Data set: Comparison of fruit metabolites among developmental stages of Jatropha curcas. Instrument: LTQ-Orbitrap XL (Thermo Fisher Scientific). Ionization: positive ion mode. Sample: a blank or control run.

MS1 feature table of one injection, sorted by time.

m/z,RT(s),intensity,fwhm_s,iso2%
535.270,1480,4.4e4,26,-
416.702,1481,2.1e4,56,-
234.090,1481,1.4e4,34,-
130.159,1483,5.7e4,17,-
158.961,1483,1.5e4,23,-
577.409,1483,1.4e4,26,-
555.267,1485,2.9e4,13,-
376.029,1485,1.6e4,24,-
185.117,1485,1.5e4,47,-
547.935,1487,1.9e4,13,-
128.107,1487,1.6e4,75,-
609.260,1489,1.5e4,41,-
559.253,1491,1.8e4,34,-
577.131,1493,1.8e4,24,-
577.175,1493,1.7e4,17,-
311.984,1493,1.4e4,21,-
535.604,1495,1.9e4,32,-
416.952,1495,1.6e4,36,-
148.061,1495,1.6e4,13,-
534.936,1496,6.4e4,17,-
179.064,1496,3.4e4,110,-
127.112,1496,2.5e4,15,-
109.101,1496,2.4e4,13,-
145.122,1496,2.1e4,15,-
222.149,1496,1.6e4,9,-
235.169,1500,4.5e4,26,-
135.102,1500,1.7e4,51,-
577.160,1500,1.6e4,24,-
118.068,1500,1.5e4,13,-
185.117,1502,1.9e4,32,-
113.060,1502,1.5e4,116,-
116.053,1504,2.9e4,273,-
158.000,1504,2.8e4,39,-
810.389,1504,2.6e4,60,-
577.216,1504,2.4e4,13,-
376.049,1504,2.4e4,88,-
412.452,1504,2.2e4,37,-
376.027,1504,2.1e4,56,-
810.448,1504,1.9e4,15,-
546.946,1504,1.9e4,54,-
609.263,1504,1.6e4,28,-
419.442,1506,3.6e4,19,-
558.919,1506,2.9e4,153,-
279.120,1506,2.1e4,58,-
179.070,1506,1.6e4,60,-
111.020,1508,8.0e4,137,-
419.191,1508,4.5e4,30,-
144.982,1508,1.5e4,47,-
309.986,1510,1.6e4,69,-
230.175,1510,1.4e4,52,-
411.996,1510,1.4e4,36,-
172.956,1511,1.8e4,88,-
810.377,1511,1.7e4,50,-
368.237,1511,1.5e4,34,-
113.964,1513,5.6e4,122,-
188.732,1513,2.1e4,333,-
188.722,1513,1.8e4,206,-
152.016,1513,1.7e4,15,-
577.529,1513,1.6e4,9,-
268.271,1513,1.4e4,17,-
235.190,1515,3.1e4,26,-
826.409,1515,2.7e4,35,-
162.070,1515,2.5e4,75,-
199.159,1515,1.5e4,22,-
116.976,1517,3.9e4,150,-
378.046,1517,2.6e4,28,-
578.812,1517,1.9e4,35,-
174.128,1521,5.9e4,729,-
810.446,1521,1.8e4,34,-
188.130,1521,1.4e4,35,-
112.018,1523,3.5e4,64,-
223.988,1523,1.8e4,86,-
235.186,1524,8.2e4,52,-
179.990,1526,1.6e4,34,-
412.202,1528,5.0e4,35,-
558.585,1528,4.1e4,30,-
541.949,1528,3.7e4,50,-
411.203,1528,2.0e4,32,-
547.935,1528,1.9e4,26,-
104.009,1528,1.6e4,32,-
562.336,1530,1.8e4,21,-
535.938,1530,1.6e4,50,-
282.221,1532,5.2e4,835,-
122.964,1532,2.1e4,99,-
235.175,1534,7.9e4,32,-
415.699,1534,5.9e4,19,-
555.601,1534,2.6e4,36,-
199.154,1534,2.2e4,28,-
577.426,1534,1.6e4,11,-
235.192,1536,3.4e4,32,-
577.414,1536,1.7e4,35,-
188.740,1536,1.6e4,361,-
548.269,1536,1.6e4,32,-
577.372,1536,1.5e4,49,-
232.094,1538,3.3e4,223,-
187.115,1538,1.7e4,11,-
102.093,1539,2.7e4,21,-
119.014,1539,2.0e4,22,-
188.725,1539,1.8e4,99,-
171.101,1541,1.8e4,13,-
559.253,1543,2.4e4,17,-
577.182,1543,2.0e4,11,-
383.032,1543,1.5e4,41,-
235.176,1549,5.4e4,9,-
235.173,1549,5.0e4,34,-
535.271,1551,3.5e4,9,-
222.149,1551,1.5e4,234,-
185.115,1553,2.4e4,13,-
208.191,1554,4.4e4,21,-
107.070,1554,4.1e4,30,-
180.159,1556,3.1e4,13,-
236.188,1558,1.5e4,67,-
577.521,1558,1.5e4,49,-
555.935,1558,1.5e4,39,-
577.506,1558,1.4e4,50,-
196.154,1560,3.1e4,43,-
534.936,1562,5.6e4,11,-
416.702,1562,2.5e4,65,-
188.727,1562,1.9e4,217,-
300.253,1562,1.7e4,112,-
577.491,1562,1.6e4,26,-
157.997,1562,1.5e4,30,-
419.442,1564,3.6e4,52,-
1080.886,1564,1.5e4,39,-
577.584,1564,1.5e4,35,-
235.194,1566,2.4e4,28,-
148.060,1566,1.5e4,15,-
541.950,1568,1.9e4,9,-
242.035,1568,1.6e4,107,-
556.941,1569,2.6e4,26,-
235.154,1569,2.1e4,15,-
810.878,1569,1.6e4,45,-
201.993,1571,5.4e4,338,-
101.060,1571,1.7e4,24,-
577.409,1571,1.5e4,36,-
230.175,1575,1.7e4,34,-
260.089,1577,7.5e4,202,-
158.005,1577,3.2e4,17,-
376.029,1577,2.4e4,21,-
411.203,1577,2.3e4,22,-
810.891,1577,2.0e4,41,-
416.953,1577,2.0e4,26,-
309.987,1577,1.9e4,51,-
378.026,1577,1.8e4,60,-
546.945,1577,1.7e4,28,-
577.308,1577,1.7e4,39,-
547.935,1577,1.6e4,52,-
151.035,1579,2.1e4,60,-
234.090,1579,1.8e4,94,-
155.143,1579,1.8e4,64,-
640.286,1579,1.6e4,165,-
577.476,1579,1.5e4,34,-
144.982,1581,1.6e4,41,-
1080.551,1582,2.3e4,13,-
549.267,1582,1.7e4,19,-
235.163,1582,1.5e4,13,-
309.227,1584,2.5e4,28,-
411.454,1584,1.8e4,24,-
822.408,1584,1.6e4,64,-
577.532,1584,1.5e4,39,-
188.130,1584,1.5e4,97,-
368.237,1586,1.5e4,49,-
412.202,1588,4.5e4,11,-
235.186,1590,7.1e4,51,14
199.155,1590,1.8e4,82,-
376.051,1590,1.5e4,17,-
252.102,1592,3.6e4,9,-
102.093,1592,2.4e4,13,-
251.125,1592,1.5e4,32,-
217.162,1592,1.4e4,133,-
535.605,1596,2.6e4,17,-
235.192,1596,2.0e4,34,-
416.953,1596,2.0e4,30,-
158.006,1597,2.6e4,38,-
307.992,1599,1.5e4,24,-
133.086,1601,3.8e4,13,-
145.122,1601,2.5e4,15,-
548.598,1601,1.9e4,47,-
280.248,1603,6.5e4,11,-
277.123,1603,2.4e4,11,-
419.692,1603,2.0e4,66,-
207.154,1603,1.6e4,17,-
196.091,1603,1.5e4,51,-
252.210,1603,1.4e4,13,-
294.227,1603,1.4e4,11,-
207.155,1605,2.6e4,11,-
1080.887,1605,1.5e4,21,-
185.117,1605,1.4e4,54,-
119.107,1607,2.1e4,37,-
541.947,1609,2.8e4,37,-
415.699,1611,4.3e4,17,-
158.005,1611,2.3e4,19,-
555.936,1611,1.4e4,13,-
559.253,1616,2.4e4,21,-
172.019,1616,1.5e4,39,-
412.452,1618,2.3e4,28,-
157.999,1618,1.7e4,19,-
578.311,1620,2.3e4,13,-
423.202,1620,1.8e4,28,-
188.732,1620,1.7e4,167,-
216.159,1622,3.4e4,9,-
548.932,1622,2.0e4,71,-
577.446,1622,1.7e4,32,-
235.163,1622,1.5e4,26,-
235.175,1626,7.0e4,52,-
615.404,1626,4.9e4,7,-
111.117,1626,2.0e4,13,-
199.152,1626,2.0e4,39,-
129.127,1627,2.5e4,21,-
378.048,1627,1.7e4,9,-
235.186,1629,7.3e4,37,-
534.936,1629,4.3e4,15,-
548.269,1629,2.3e4,13,-
378.022,1629,1.6e4,84,-
201.131,1631,1.5e4,62,-
557.275,1635,1.8e4,11,-
1080.553,1637,1.7e4,49,-
235.165,1637,1.5e4,43,-
416.953,1639,2.5e4,13,-
199.133,1639,1.8e4,19,-
199.152,1639,1.7e4,110,-
378.024,1641,1.6e4,17,-
110.009,1641,1.4e4,41,-
555.267,1642,2.4e4,28,-
296.243,1644,3.1e4,11,-
151.035,1644,2.6e4,32,-
268.212,1644,2.4e4,9,-
251.185,1644,2.3e4,24,-
378.045,1648,3.2e4,9,-
143.034,1648,1.5e4,17,-
185.117,1650,2.0e4,11,-
102.090,1652,3.3e4,15,-
178.009,1652,2.2e4,71,-
188.725,1652,1.6e4,60,-
535.939,1652,1.4e4,34,-
535.271,1657,4.3e4,21,-
122.096,1657,1.5e4,32,-
242.035,1657,1.4e4,67,-
411.203,1659,1.9e4,41,-
183.102,1661,1.5e4,28,-
184.986,1663,1.9e4,75,-
416.953,1665,1.8e4,15,-
810.947,1665,1.6e4,67,-
577.603,1665,1.6e4,26,-
378.024,1667,2.3e4,34,-
376.049,1667,2.3e4,64,-
376.029,1667,2.2e4,38,-
810.378,1667,1.9e4,32,-
236.188,1667,1.9e4,47,-
141.091,1667,1.4e4,234,-
609.256,1667,1.4e4,24,-
239.237,1667,1.4e4,52,-
415.699,1669,3.9e4,24,-
188.727,1669,1.9e4,68,-
281.081,1669,1.6e4,24,-
309.987,1670,2.2e4,73,-
183.078,1670,2.1e4,13,-
186.076,1670,1.5e4,146,-
380.042,1672,3.5e4,23,-
378.046,1672,2.6e4,13,-
185.117,1672,1.6e4,19,-
232.170,1674,1.6e4,19,-
235.175,1676,7.6e4,54,-
437.345,1676,1.4e4,39,-
188.727,1678,1.9e4,54,-
548.597,1684,2.3e4,15,-
577.456,1684,1.6e4,26,-
185.117,1684,1.5e4,22,-
411.996,1684,1.5e4,53,-
153.014,1686,2.2e4,26,-
577.631,1686,1.6e4,34,-
577.616,1686,1.5e4,23,-
235.198,1687,2.0e4,26,-
559.253,1687,1.9e4,19,-
416.953,1687,1.6e4,32,-
162.070,1687,1.5e4,38,-
188.723,1689,1.6e4,66,-
378.025,1689,1.4e4,11,-
235.169,1691,3.7e4,13,-
151.035,1691,2.7e4,68,-
551.276,1693,1.7e4,19,-
563.832,1695,1.9e4,32,-
300.253,1695,1.5e4,90,-
251.175,1697,2.1e4,167,-
541.949,1699,3.6e4,30,-
411.203,1699,2.0e4,30,-
548.931,1699,1.8e4,41,-
235.163,1699,1.6e4,23,-
547.935,1699,1.6e4,103,-
185.117,1699,1.4e4,34,-
558.919,1701,2.5e4,51,-
300.290,1702,1.5e4,81,-
235.169,1704,3.7e4,17,-
237.091,1704,1.5e4,75,-
235.175,1706,8.0e4,26,-
822.408,1706,1.5e4,77,-
201.993,1708,5.3e4,253,-
376.048,1708,2.1e4,28,-
810.446,1708,1.9e4,62,-
199.147,1708,1.8e4,64,-
577.638,1710,1.7e4,13,-
535.604,1712,2.8e4,43,-
195.065,1714,1.9e4,11,-
235.161,1718,1.8e4,28,-
419.942,1718,1.6e4,13,-
147.031,1718,1.5e4,47,-
577.726,1718,1.5e4,19,-
284.295,1721,1.5e4,103,-
535.271,1723,3.3e4,9,-
376.026,1723,1.9e4,71,-
343.303,1723,1.7e4,172,-
236.188,1723,1.5e4,24,-
235.187,1725,6.5e4,21,-
151.035,1725,2.2e4,30,-
188.726,1725,1.7e4,64,-
368.237,1725,1.5e4,13,-
235.170,1727,3.1e4,15,-
416.953,1727,1.8e4,17,-
419.442,1732,3.2e4,22,-
378.047,1732,2.0e4,19,-
546.947,1732,1.8e4,34,-
577.593,1732,1.7e4,15,-
185.117,1732,1.5e4,24,-
577.502,1732,1.4e4,28,-
235.199,1734,2.0e4,15,-
415.950,1734,1.8e4,50,-
235.162,1734,1.7e4,22,-
119.107,1734,1.4e4,124,-
1080.552,1736,2.1e4,86,-
1080.886,1736,1.9e4,21,-
635.296,1736,1.4e4,69,-
820.415,1738,1.8e4,30,-
307.990,1744,2.0e4,30,-
415.699,1745,3.1e4,34,-
577.444,1745,1.6e4,19,-
555.935,1745,1.5e4,15,-
642.274,1745,1.5e4,39,-
534.936,1747,6.5e4,13,-
122.019,1747,1.4e4,75,-
235.168,1749,3.9e4,17,-
235.191,1751,3.2e4,66,-
151.035,1751,2.1e4,39,-
376.029,1751,2.1e4,32,-
232.170,1753,2.0e4,47,-
188.728,1753,1.9e4,122,-
199.154,1753,1.6e4,30,-
609.263,1753,1.6e4,26,-
577.713,1755,1.5e4,28,-
548.270,1757,2.0e4,32,-
577.693,1757,1.4e4,17,-
810.446,1759,1.8e4,32,-
378.022,1760,1.5e4,39,-
551.275,1762,1.8e4,6,-
635.296,1762,1.6e4,67,-
577.620,1764,1.5e4,26,-
230.175,1766,6.2e4,9,-
562.335,1768,1.5e4,23,-
199.155,1770,1.9e4,77,-
269.247,1770,1.5e4,150,-
563.933,1772,3.5e4,17,-
557.275,1775,1.9e4,88,-
578.311,1775,1.9e4,34,-
116.976,1777,1.9e4,80,-
1080.886,1779,1.9e4,58,-
338.254,1783,1.6e4,17,-
810.879,1783,1.4e4,19,-
378.048,1785,1.8e4,15,-
293.196,1785,1.6e4,21,-
829.391,1785,1.6e4,73,-
577.425,1785,1.6e4,30,-
235.163,1785,1.4e4,41,-
155.107,1787,1.5e4,19,-
255.195,1789,1.6e4,34,-
102.090,1790,2.9e4,15,-
419.191,1790,2.9e4,13,-
570.325,1794,4.1e4,17,-
609.264,1794,1.4e4,11,-
237.091,1794,1.4e4,69,-
179.064,1796,2.7e4,247,-
556.607,1798,3.7e4,24,-
151.035,1798,1.7e4,17,-
558.919,1800,2.3e4,49,-
200.164,1802,2.9e4,19,-
551.275,1802,1.9e4,24,-
143.040,1809,2.7e4,64,-
1081.220,1813,1.6e4,21,-
175.096,1815,2.6e4,13,-
535.604,1817,2.7e4,26,-
143.070,1817,2.3e4,13,-
416.702,1817,2.0e4,49,-
555.601,1817,2.0e4,32,-
577.657,1817,1.6e4,22,-
101.071,1817,1.6e4,26,-
307.992,1817,1.4e4,30,-
376.047,1819,2.4e4,15,-
376.028,1819,2.1e4,54,-
416.953,1819,1.9e4,36,-
378.023,1819,1.8e4,17,-
309.989,1819,1.8e4,49,-
227.164,1819,1.7e4,60,-
